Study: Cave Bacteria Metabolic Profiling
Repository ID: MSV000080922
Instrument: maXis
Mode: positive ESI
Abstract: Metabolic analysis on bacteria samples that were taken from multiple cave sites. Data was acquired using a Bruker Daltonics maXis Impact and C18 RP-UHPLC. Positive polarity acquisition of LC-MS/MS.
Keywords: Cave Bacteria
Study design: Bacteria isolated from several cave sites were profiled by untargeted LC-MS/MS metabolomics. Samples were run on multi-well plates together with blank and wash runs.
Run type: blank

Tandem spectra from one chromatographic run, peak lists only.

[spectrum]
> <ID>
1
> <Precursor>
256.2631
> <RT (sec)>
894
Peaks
{102.094, 12}
{115.963, 9}
{128.103, 9}
{133.002, 9}
{139.959, 11}
{148.969, 9}
{149.132, 11}
{156.138, 12}
{162.980, 11}
{169.039, 11}
{170.116, 9}
{172.167, 17}
{177.167, 10}
{181.157, 15}
{184.126, 18}
{186.100, 9}
{200.122, 11}
{208.121, 11}
{215.241, 12}
{227.142, 9}
{254.261, 10}
{256.263, 100}

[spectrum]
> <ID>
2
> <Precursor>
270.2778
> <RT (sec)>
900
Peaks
{93.072, 98}
{97.065, 100}
{107.084, 48}
{109.102, 53}
{111.078, 63}
{121.068, 61}
{121.101, 39}
{136.064, 44}
{144.091, 45}
{145.103, 76}
{147.117, 43}
{149.132, 53}
{159.118, 75}
{161.096, 56}
{163.108, 67}
{174.967, 37}
{188.116, 71}
{189.160, 84}
{198.141, 55}
{201.124, 88}
{243.212, 41}
{270.276, 93}

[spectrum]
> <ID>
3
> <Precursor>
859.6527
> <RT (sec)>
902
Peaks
{188.895, 2}
{198.035, 3}
{215.148, 3}
{264.857, 2}
{287.174, 8}
{288.181, 3}
{288.971, 2}
{301.139, 7}
{301.229, 3}
{302.140, 6}
{343.778, 2}
{393.300, 3}
{412.213, 2}
{413.264, 100}
{413.373, 4}
{414.268, 29}
{415.273, 6}
{469.379, 16}
{470.379, 4}
{506.073, 3}
{576.076, 2}
{661.385, 2}

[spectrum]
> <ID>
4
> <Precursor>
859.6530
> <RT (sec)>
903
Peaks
{244.089, 6}
{284.807, 6}
{287.175, 9}
{290.081, 6}
{297.865, 6}
{301.141, 14}
{301.184, 6}
{303.157, 7}
{375.711, 5}
{403.281, 7}
{405.748, 6}
{405.804, 6}
{413.266, 100}
{414.267, 34}
{415.271, 13}
{469.377, 32}
{469.450, 6}
{470.380, 16}
{471.367, 6}
{560.365, 6}
{639.044, 7}
{725.607, 6}

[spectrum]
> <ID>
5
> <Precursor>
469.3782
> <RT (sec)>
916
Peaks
{104.971, 6}
{133.928, 5}
{139.006, 5}
{164.917, 5}
{184.901, 5}
{184.982, 6}
{224.124, 5}
{249.067, 6}
{262.218, 6}
{271.216, 6}
{287.174, 41}
{288.171, 7}
{308.815, 6}
{339.092, 5}
{340.172, 5}
{343.211, 5}
{371.217, 5}
{395.231, 5}
{432.055, 6}
{454.260, 5}
{467.540, 7}
{469.377, 100}

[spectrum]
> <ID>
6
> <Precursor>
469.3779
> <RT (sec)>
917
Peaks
{104.973, 12}
{133.981, 4}
{138.075, 6}
{141.014, 4}
{198.940, 5}
{199.035, 4}
{235.102, 5}
{245.087, 6}
{253.257, 5}
{287.174, 31}
{288.178, 8}
{290.748, 4}
{340.143, 4}
{343.793, 4}
{374.706, 5}
{378.158, 4}
{381.362, 4}
{416.984, 4}
{422.273, 5}
{466.531, 5}
{467.540, 6}
{469.379, 100}

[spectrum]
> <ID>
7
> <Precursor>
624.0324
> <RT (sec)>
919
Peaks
{269.936, 1}
{274.930, 1}
{287.945, 2}
{289.941, 2}
{309.952, 1}
{331.956, 3}
{351.958, 2}
{373.964, 2}
{393.967, 4}
{395.960, 1}
{413.978, 2}
{415.973, 3}
{455.985, 4}
{456.995, 1}
{457.982, 1}
{475.993, 3}
{477.990, 7}
{540.005, 18}
{541.008, 2}
{558.018, 5}
{622.030, 100}
{624.030, 3}

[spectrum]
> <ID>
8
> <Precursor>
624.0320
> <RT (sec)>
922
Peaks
{289.943, 1}
{291.938, 1}
{329.956, 1}
{331.954, 3}
{351.961, 1}
{373.962, 2}
{393.970, 5}
{413.977, 3}
{415.970, 2}
{455.987, 4}
{457.980, 3}
{475.993, 3}
{477.987, 6}
{478.991, 2}
{540.006, 14}
{541.010, 2}
{558.016, 6}
{559.014, 1}
{622.029, 100}
{624.035, 3}

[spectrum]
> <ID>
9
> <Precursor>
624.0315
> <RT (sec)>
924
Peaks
{289.945, 1}
{290.929, 2}
{331.953, 2}
{351.961, 1}
{353.953, 2}
{354.935, 1}
{373.964, 1}
{393.970, 3}
{413.977, 2}
{415.974, 3}
{455.987, 3}
{457.982, 1}
{475.989, 3}
{477.989, 6}
{540.006, 14}
{541.009, 1}
{558.014, 7}
{622.029, 100}
{624.032, 3}

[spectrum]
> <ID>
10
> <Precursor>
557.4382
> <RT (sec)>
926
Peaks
{148.001, 12}
{163.000, 9}
{180.981, 11}
{182.898, 11}
{204.922, 12}
{211.109, 11}
{222.889, 10}
{235.907, 13}
{244.841, 15}
{246.867, 10}
{254.819, 9}
{284.951, 9}
{286.845, 9}
{301.205, 10}
{310.151, 9}
{350.243, 13}
{360.122, 11}
{392.209, 11}
{394.798, 9}
{397.851, 9}
{458.106, 9}
{557.438, 100}

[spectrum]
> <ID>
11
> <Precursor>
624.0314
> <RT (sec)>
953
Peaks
{291.941, 1}
{331.953, 2}
{351.960, 1}
{393.969, 3}
{413.978, 2}
{415.972, 2}
{455.987, 3}
{475.993, 3}
{477.989, 6}
{540.007, 12}
{558.016, 3}
{622.029, 100}
{624.032, 3}

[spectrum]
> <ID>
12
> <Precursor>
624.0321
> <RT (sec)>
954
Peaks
{289.942, 1}
{331.954, 2}
{351.959, 2}
{393.970, 4}
{395.964, 1}
{413.976, 2}
{415.974, 2}
{455.987, 2}
{475.994, 3}
{477.988, 6}
{540.004, 13}
{541.005, 2}
{558.016, 4}
{622.029, 100}
{624.034, 3}

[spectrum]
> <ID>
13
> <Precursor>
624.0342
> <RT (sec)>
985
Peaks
{289.944, 1}
{290.926, 1}
{331.953, 2}
{351.961, 1}
{393.969, 4}
{413.976, 2}
{415.973, 2}
{455.988, 3}
{457.984, 1}
{475.993, 4}
{477.989, 7}
{540.004, 13}
{541.005, 2}
{558.016, 5}
{622.029, 100}
{624.035, 3}

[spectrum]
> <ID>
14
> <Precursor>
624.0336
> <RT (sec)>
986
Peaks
{289.942, 1}
{331.953, 2}
{351.958, 2}
{353.955, 1}
{393.969, 3}
{413.975, 2}
{415.972, 2}
{455.986, 3}
{475.993, 3}
{477.988, 6}
{540.005, 12}
{541.008, 2}
{558.015, 4}
{622.030, 100}
{624.031, 2}

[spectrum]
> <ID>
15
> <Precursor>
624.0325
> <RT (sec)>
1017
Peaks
{331.954, 1}
{351.961, 1}
{353.953, 1}
{393.970, 4}
{413.975, 2}
{415.971, 2}
{455.987, 2}
{457.983, 1}
{475.994, 3}
{477.988, 5}
{540.005, 12}
{541.006, 1}
{558.016, 4}
{622.029, 100}
{624.032, 2}

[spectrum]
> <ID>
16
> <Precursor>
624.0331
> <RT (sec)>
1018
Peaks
{289.944, 1}
{331.953, 3}
{351.960, 2}
{393.970, 3}
{413.976, 3}
{415.971, 2}
{455.986, 3}
{475.992, 3}
{477.988, 6}
{540.005, 14}
{541.007, 2}
{558.014, 5}
{622.029, 100}
{624.031, 3}

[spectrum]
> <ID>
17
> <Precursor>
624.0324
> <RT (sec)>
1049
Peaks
{289.942, 2}
{290.927, 1}
{291.938, 1}
{311.948, 1}
{329.961, 1}
{331.953, 3}
{351.958, 1}
{393.969, 3}
{413.975, 2}
{415.973, 2}
{455.988, 3}
{457.984, 1}
{475.992, 3}
{477.989, 5}
{540.005, 13}
{541.005, 2}
{558.013, 5}
{622.029, 100}
{624.030, 3}

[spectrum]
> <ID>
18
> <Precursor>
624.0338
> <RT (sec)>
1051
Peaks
{289.943, 1}
{291.941, 1}
{331.954, 2}
{351.959, 2}
{393.969, 3}
{395.966, 1}
{413.977, 2}
{415.973, 2}
{455.986, 3}
{457.983, 1}
{475.993, 4}
{477.988, 7}
{540.005, 12}
{541.005, 2}
{558.016, 4}
{622.029, 100}
{624.034, 3}

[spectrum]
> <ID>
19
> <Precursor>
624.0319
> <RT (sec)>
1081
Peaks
{289.943, 1}
{331.955, 2}
{333.949, 1}
{351.958, 1}
{393.970, 4}
{413.977, 2}
{415.971, 2}
{455.986, 3}
{475.993, 3}
{477.988, 5}
{540.005, 12}
{541.009, 2}
{558.015, 4}
{622.029, 100}
{624.034, 2}

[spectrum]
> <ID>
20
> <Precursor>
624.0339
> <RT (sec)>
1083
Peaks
{125.991, 1}
{331.953, 2}
{351.961, 1}
{393.969, 3}
{413.976, 2}
{415.972, 2}
{455.986, 3}
{475.994, 3}
{477.988, 6}
{540.004, 12}
{541.008, 2}
{558.014, 4}
{622.029, 100}
{624.031, 2}

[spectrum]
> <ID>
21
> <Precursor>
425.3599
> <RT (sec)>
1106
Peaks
{57.070, 10}
{133.087, 13}
{136.958, 10}
{138.907, 10}
{140.067, 10}
{158.960, 12}
{167.107, 12}
{173.087, 11}
{195.007, 9}
{196.994, 9}
{199.038, 11}
{205.019, 9}
{271.164, 10}
{271.200, 10}
{289.141, 9}
{310.140, 10}
{331.206, 11}
{343.230, 22}
{371.160, 10}
{383.379, 10}
{412.087, 10}
{425.360, 100}

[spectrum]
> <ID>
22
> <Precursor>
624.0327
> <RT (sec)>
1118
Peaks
{289.941, 1}
{321.240, 1}
{327.227, 1}
{331.955, 2}
{393.969, 4}
{413.976, 2}
{415.972, 2}
{455.987, 3}
{475.991, 3}
{477.988, 5}
{540.005, 12}
{541.007, 2}
{558.016, 5}
{622.029, 100}
{624.032, 3}

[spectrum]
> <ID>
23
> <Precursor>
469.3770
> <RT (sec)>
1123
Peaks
{104.972, 11}
{109.101, 7}
{140.072, 9}
{168.038, 8}
{173.064, 8}
{174.996, 7}
{177.111, 8}
{184.890, 10}
{219.140, 7}
{287.172, 52}
{292.813, 8}
{298.356, 7}
{307.862, 7}
{321.243, 7}
{327.229, 14}
{329.223, 8}
{336.301, 8}
{464.960, 7}
{466.247, 8}
{466.525, 11}
{467.541, 13}
{469.380, 100}

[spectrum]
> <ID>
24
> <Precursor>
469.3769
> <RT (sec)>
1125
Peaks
{119.088, 7}
{122.046, 8}
{124.092, 6}
{134.995, 6}
{142.943, 6}
{145.008, 7}
{154.061, 6}
{171.027, 7}
{189.013, 6}
{196.054, 7}
{239.120, 6}
{283.175, 7}
{287.176, 54}
{288.174, 10}
{291.240, 7}
{297.217, 6}
{300.199, 6}
{306.151, 6}
{320.253, 7}
{341.173, 6}
{344.215, 6}
{469.377, 100}

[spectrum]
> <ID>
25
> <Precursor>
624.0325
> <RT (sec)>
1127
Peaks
{289.943, 2}
{290.925, 1}
{331.952, 2}
{351.959, 2}
{393.969, 4}
{413.976, 2}
{415.970, 2}
{455.987, 4}
{457.984, 1}
{475.992, 3}
{477.989, 5}
{540.006, 14}
{541.005, 2}
{558.015, 4}
{622.029, 100}
{624.033, 2}

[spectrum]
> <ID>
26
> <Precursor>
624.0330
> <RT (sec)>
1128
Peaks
{289.943, 1}
{290.928, 1}
{331.953, 2}
{393.970, 3}
{413.976, 2}
{415.971, 2}
{455.987, 2}
{475.992, 3}
{477.988, 5}
{540.005, 11}
{541.007, 2}
{558.017, 4}
{622.029, 100}
{624.032, 2}

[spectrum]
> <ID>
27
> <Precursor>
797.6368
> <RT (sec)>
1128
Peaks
{108.086, 2}
{142.946, 3}
{287.171, 6}
{291.223, 2}
{305.245, 6}
{306.249, 3}
{335.120, 1}
{337.105, 2}
{343.671, 2}
{343.929, 1}
{349.271, 2}
{350.272, 3}
{350.805, 2}
{351.249, 100}
{352.012, 1}
{352.252, 23}
{353.165, 2}
{373.230, 2}
{469.330, 5}
{469.376, 39}
{470.381, 14}
{471.382, 3}

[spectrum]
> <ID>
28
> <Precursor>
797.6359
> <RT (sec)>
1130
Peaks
{142.945, 3}
{189.814, 2}
{287.175, 5}
{305.241, 12}
{306.248, 4}
{349.230, 3}
{349.272, 7}
{350.267, 4}
{351.250, 100}
{352.254, 15}
{353.257, 4}
{373.234, 3}
{427.147, 3}
{438.216, 3}
{443.152, 2}
{469.328, 5}
{469.377, 70}
{470.331, 3}
{470.381, 21}
{471.166, 3}
{471.383, 5}
{473.156, 5}

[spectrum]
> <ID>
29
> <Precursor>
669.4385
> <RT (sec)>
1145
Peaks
{119.082, 7}
{125.128, 7}
{205.024, 7}
{211.097, 7}
{301.215, 6}
{303.233, 6}
{327.225, 12}
{337.194, 7}
{337.227, 6}
{343.213, 7}
{349.284, 6}
{352.247, 9}
{391.280, 8}
{413.302, 6}
{431.171, 22}
{460.210, 7}
{465.255, 7}
{487.237, 100}
{488.240, 41}
{622.032, 19}
{667.485, 7}
{669.437, 72}

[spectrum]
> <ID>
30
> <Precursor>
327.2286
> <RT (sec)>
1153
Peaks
{95.088, 13}
{111.118, 10}
{119.086, 13}
{121.104, 10}
{131.086, 12}
{135.112, 10}
{158.965, 9}
{162.881, 15}
{166.095, 10}
{179.178, 10}
{207.128, 10}
{210.203, 9}
{217.200, 9}
{217.892, 10}
{228.898, 10}
{229.220, 10}
{240.882, 9}
{243.965, 9}
{247.874, 9}
{325.218, 19}
{325.271, 11}
{327.226, 100}
